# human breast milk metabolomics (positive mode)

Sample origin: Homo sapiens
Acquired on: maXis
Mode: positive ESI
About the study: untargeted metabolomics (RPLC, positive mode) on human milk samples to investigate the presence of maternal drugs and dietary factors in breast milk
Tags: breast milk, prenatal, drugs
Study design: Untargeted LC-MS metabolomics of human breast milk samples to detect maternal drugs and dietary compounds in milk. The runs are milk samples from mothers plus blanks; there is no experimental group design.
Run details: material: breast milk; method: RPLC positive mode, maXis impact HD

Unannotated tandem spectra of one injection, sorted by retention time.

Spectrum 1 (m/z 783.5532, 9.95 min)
203.1289 100
87.0465 78
117.0949 42
200.1225 40
365.1119 40
145.0881 39
175.1354 38
233.1843 35
762.5164 34
765.5067 34
235.1685 31
99.0826 29
475.2927 28
226.9582 26
319.2239 26
341.2074 25
114.9875 25
779.5128 24

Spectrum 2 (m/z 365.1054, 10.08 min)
365.1068 100
184.8883 12
158.9656 10
363.2193 6
320.2254 6
325.3655 6
309.1927 6
123.1177 6
297.1862 6
347.0978 6
276.1578 6
245.0729 6
90.9764 5
200.1305 5
305.1965 5
109.0633 5
227.0297 5
319.2097 5

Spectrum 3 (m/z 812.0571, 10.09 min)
87.0440 100
203.1266 89
261.1710 45
88.0462 39
101.0953 35
229.1445 31
157.1194 31
359.2171 29
233.1685 28
417.2414 27
145.0855 26
319.2149 23
117.0908 23
791.5240 22
99.0814 21
200.1219 21
352.7981 21
115.0755 19

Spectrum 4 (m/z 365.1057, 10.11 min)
365.1043 100
158.9631 13
363.2046 12
99.0452 11
231.1095 10
111.0822 10
236.9235 10
178.9248 10
193.0848 10
162.9947 9
97.1003 8
124.0880 8
254.1648 8
202.9895 8
90.9750 8
203.0546 8
222.2778 7
305.2419 7

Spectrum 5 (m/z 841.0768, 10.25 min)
203.1283 100
229.1434 92
87.0451 72
117.0916 54
226.9435 51
765.4705 44
399.2431 42
233.1757 41
216.9292 39
158.0476 38
766.4964 38
473.2739 37
475.2921 37
262.1721 35
341.2004 35
319.2062 35
258.1540 34
200.1143 34

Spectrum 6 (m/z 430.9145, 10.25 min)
365.1042 100
366.1098 32
226.9525 28
429.3222 21
158.9651 20
90.9743 14
158.0826 13
264.0576 13
162.9989 13
211.2566 13
277.1628 13
135.9715 12
191.0981 12
268.1205 12
147.0961 12
213.0126 11
161.0183 11
361.2714 11

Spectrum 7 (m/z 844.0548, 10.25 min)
844.0578 100
200.1226 20
87.0462 18
261.1680 17
145.0882 16
203.1289 15
226.9487 15
823.5358 14
319.2112 14
820.5528 13
821.5331 11
821.0573 11
99.0816 10
417.2467 9
258.1623 9
766.4938 9
829.4203 8
312.9930 8

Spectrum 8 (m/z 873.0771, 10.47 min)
873.0755 100
203.1268 15
200.1237 13
533.3258 13
707.4426 13
475.2899 11
87.0439 11
99.0815 11
226.9503 10
362.9279 9
233.1745 8
88.0447 8
284.9583 8
229.1348 7
325.1571 7
204.1357 7
365.1200 7
422.9755 7

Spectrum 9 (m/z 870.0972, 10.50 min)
87.0457 100
229.1418 91
203.1286 83
226.9538 82
117.0888 64
200.1187 62
101.0932 58
319.2184 43
267.1707 39
649.4048 38
90.9776 38
206.1392 38
849.5583 38
123.0382 37
475.2792 36
117.0149 36
469.3176 35
735.4070 34

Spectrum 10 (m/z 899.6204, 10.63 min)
203.1286 100
200.1212 94
261.1702 79
201.1218 71
87.0452 63
145.0869 58
319.2121 55
649.4149 54
592.3743 53
362.9250 40
765.5015 39
99.0789 38
417.2503 37
287.6891 35
233.1765 34
342.7785 32
343.2277 32
649.4719 32

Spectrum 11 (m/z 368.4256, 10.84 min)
368.4254 100
163.0004 21
366.1064 12
148.0332 12
149.0240 12
83.0862 11
300.1649 11
170.9640 10
117.9027 9
219.0179 9
268.2602 9
174.1182 9
126.0554 9
197.1330 9
301.1610 9
90.9750 9
123.9220 9
158.0846 9

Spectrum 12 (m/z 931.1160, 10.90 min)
931.1201 100
203.1314 38
87.0462 31
158.9638 19
186.1245 16
591.3597 15
656.0181 15
200.1215 15
145.0823 14
273.1964 14
292.2213 14
177.0869 13
331.2040 13
458.2953 13
255.1543 13
475.2911 13
313.2045 12
226.9564 12

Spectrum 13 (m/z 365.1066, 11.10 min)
158.9641 100
162.9975 76
365.1053 62
233.0115 36
181.0024 34
90.9760 34
172.0994 33
213.0117 30
180.9703 29
229.1527 29
363.1742 29
176.9787 29
259.0978 28
329.2574 27
165.0998 26
197.1110 26
249.1481 26
309.1374 25

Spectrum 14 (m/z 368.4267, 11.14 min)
368.4247 100
366.1078 13
145.1021 11
325.2154 11
225.1500 10
251.9988 10
301.2199 10
149.0993 10
135.0023 10
184.8929 10
203.0633 10
327.2368 10
232.0958 9
175.0297 9
162.9971 8
173.1021 8
123.0848 8
233.0538 8

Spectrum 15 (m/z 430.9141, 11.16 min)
365.1052 100
226.9550 23
158.9645 22
161.0191 16
429.3058 16
366.1129 16
90.9800 14
366.1547 14
138.0238 12
172.1005 12
107.9659 11
177.0136 11
246.1666 11
343.2128 11
151.0744 10
303.0336 10
139.1048 10
68.9518 9

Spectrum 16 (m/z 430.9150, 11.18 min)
365.1060 100
158.9660 32
226.9507 29
90.9750 21
429.3178 17
148.9829 16
429.2219 15
329.1598 14
429.2815 13
366.1133 12
371.2352 12
255.0848 11
172.0941 10
352.2463 10
203.0434 10
293.1568 9
173.0931 9
303.2000 9

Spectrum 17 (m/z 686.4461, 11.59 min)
686.4377 100
684.4481 27
592.3757 25
533.3324 24
329.3221 23
359.2084 20
226.9552 19
651.4240 18
567.8779 18
683.9351 18
501.3084 17
626.4030 17
639.6061 17
684.5538 17
258.1609 17
343.2195 17
415.2530 17
559.3785 17

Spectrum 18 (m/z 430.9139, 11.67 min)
365.1056 100
158.9654 54
90.9784 43
429.2801 26
429.3217 19
213.0085 18
226.9531 18
159.0466 16
87.0432 16
255.3036 16
366.1130 15
215.0588 14
429.3119 14
267.0447 13
428.2381 13
429.3783 13
329.1705 13
203.0519 13

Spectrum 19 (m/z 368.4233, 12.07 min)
368.4255 100
148.9817 28
163.0043 21
366.1127 17
200.0745 16
356.2377 15
303.1544 15
235.0971 14
324.3260 14
327.0924 14
352.0965 14
233.1596 13
245.1631 13
366.2837 13
236.0215 13
111.1177 12
174.1312 12
181.1598 12

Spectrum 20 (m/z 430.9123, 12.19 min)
365.1044 100
158.9636 32
226.9523 22
177.0178 22
90.9788 21
429.2848 20
429.2427 17
92.9842 13
305.0835 13
116.9698 13
210.0419 12
124.1631 12
182.9809 11
200.1332 11
283.1850 11
366.1148 11
428.2084 11
161.0193 11

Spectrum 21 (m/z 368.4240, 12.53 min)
368.4247 100
162.9973 20
199.0662 12
254.1062 12
325.2042 12
175.0426 12
90.9806 12
203.0687 12
200.1446 12
321.1483 11
139.0719 11
303.2376 11
327.2285 11
285.1389 10
296.2925 10
301.1505 10
366.2229 10
161.0179 10

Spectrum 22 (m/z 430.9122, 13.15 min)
365.1054 100
158.9642 49
90.9766 39
226.9496 37
162.9999 20
161.0428 18
101.0591 17
167.9933 17
429.2805 15
115.0406 15
364.2619 14
429.3126 14
231.9466 14
203.1419 14
177.0309 13
373.1590 13
209.0777 13
343.1787 13

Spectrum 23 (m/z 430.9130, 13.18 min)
365.1035 100
158.9637 73
226.9512 67
90.9766 31
429.3214 16
158.9887 15
151.0372 14
429.2430 14
429.2794 14
162.9987 14
428.3041 12
227.9515 12
161.0182 12
211.1003 12
170.1899 12
198.0098 11
287.1221 11
216.9717 11

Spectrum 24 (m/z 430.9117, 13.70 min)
158.9653 100
90.9762 68
226.9508 52
365.1078 44
429.3041 24
429.2688 22
213.0088 16
366.1086 13
229.0793 13
385.3071 13
428.3146 12
161.0200 12
344.2767 11
113.0261 11
429.2387 11
242.1341 10
386.1958 10
161.0527 10

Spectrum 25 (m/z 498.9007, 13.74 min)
158.9647 100
365.1041 35
226.9520 29
90.9796 29
172.1035 24
153.1655 18
175.9520 13
481.3227 12
366.1126 12
191.1011 12
107.9647 12
149.0239 12
255.1163 12
268.1117 11
342.1235 11
163.0005 11
135.0044 11
161.0187 11

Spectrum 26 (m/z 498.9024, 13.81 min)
365.1054 100
158.9665 63
226.9530 38
90.9760 34
213.0116 33
413.3030 22
162.9961 22
335.0320 21
366.1062 21
163.0323 20
101.0635 15
175.0351 15
90.9997 14
497.3847 14
298.9714 13
123.0364 13
338.9621 13
243.9581 12

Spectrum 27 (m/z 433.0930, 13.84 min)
365.1068 100
366.1079 15
158.9638 12
226.9499 8
177.0121 6
90.9749 6
305.0869 4
207.0226 4
161.0163 4
267.0522 3
347.0998 3
178.0156 3
185.9891 3
364.8250 3
90.9921 2
120.9921 2
334.0720 2
367.1092 2

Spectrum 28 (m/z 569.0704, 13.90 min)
267.0444 100
365.1056 92
177.0141 76
90.9771 48
158.9632 40
366.1086 27
226.9480 26
403.0214 26
162.9958 24
335.0317 21
147.0041 20
367.1053 17
207.0274 16
357.0162 16
566.6118 16
365.1817 15
204.1240 15
268.0501 14

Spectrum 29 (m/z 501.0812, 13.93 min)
365.1063 100
366.1108 16
226.9540 15
90.9782 11
158.9664 11
367.1103 11
267.0484 10
499.3627 10
161.0175 8
230.9894 7
365.1606 7
162.9973 7
213.0163 6
268.1224 6
149.0193 6
177.0181 5
267.0277 5
457.3558 5
